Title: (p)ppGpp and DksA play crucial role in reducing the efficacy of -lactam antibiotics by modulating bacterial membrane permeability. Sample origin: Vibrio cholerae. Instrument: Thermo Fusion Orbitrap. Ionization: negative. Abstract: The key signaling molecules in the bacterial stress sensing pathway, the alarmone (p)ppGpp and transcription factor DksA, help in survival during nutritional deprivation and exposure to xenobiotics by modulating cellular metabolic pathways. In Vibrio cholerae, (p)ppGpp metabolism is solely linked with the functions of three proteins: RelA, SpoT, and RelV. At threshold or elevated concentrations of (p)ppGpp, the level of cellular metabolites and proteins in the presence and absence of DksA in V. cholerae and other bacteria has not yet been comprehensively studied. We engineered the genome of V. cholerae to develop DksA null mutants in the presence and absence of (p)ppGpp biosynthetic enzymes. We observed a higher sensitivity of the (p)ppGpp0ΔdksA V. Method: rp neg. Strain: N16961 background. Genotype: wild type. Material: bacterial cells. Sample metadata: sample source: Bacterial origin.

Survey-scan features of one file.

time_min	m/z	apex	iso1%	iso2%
0.32	249.942	4.1e3	-	-
0.32	190.859	4.0e3	-	-
0.32	412.852	3.9e3	-	-
0.32	173.007	2.8e3	-	-
0.35	124.894	8.1e3	-	-
0.35	161.885	6.5e3	-	-
0.35	223.900	5.2e3	-	-
0.35	152.925	5.2e3	-	-
0.35	158.847	4.9e3	-	-
0.35	91.235	4.9e3	-	-
0.35	193.932	4.8e3	-	-
0.35	147.030	4.4e3	-	-
0.35	303.896	4.3e3	-	-
0.38	138.860	6.8e3	-	-
0.38	195.968	5.5e3	-	-
0.38	232.764	5.0e3	-	-
0.38	234.762	4.9e3	-	-
0.38	98.956	4.2e3	-	-
0.38	328.831	4.2e3	-	-
0.38	177.913	4.0e3	-	-
0.38	324.943	3.8e3	-	-
0.38	476.830	3.7e3	-	-
0.38	453.821	3.5e3	-	-
0.38	542.822	3.4e3	-	-
0.38	263.956	2.9e3	-	-
0.41	136.863	3.4e4	-	-
0.41	260.916	2.1e4	-	-
0.41	119.947	1.6e4	-	-
0.41	474.834	7.3e3	-	-
0.41	523.774	4.4e3	-	-
0.41	177.040	3.8e3	-	-
0.41	126.890	3.0e3	-	-
0.41	158.046	2.8e3	-	-
0.44	243.899	3.2e4	-	-
0.44	209.919	2.0e4	-	-
0.44	226.909	1.9e4	-	-
0.44	309.857	1.5e4	-	-
0.44	245.895	1.4e4	-	-
0.44	224.921	9.8e3	-	-
0.44	228.905	6.9e3	-	-
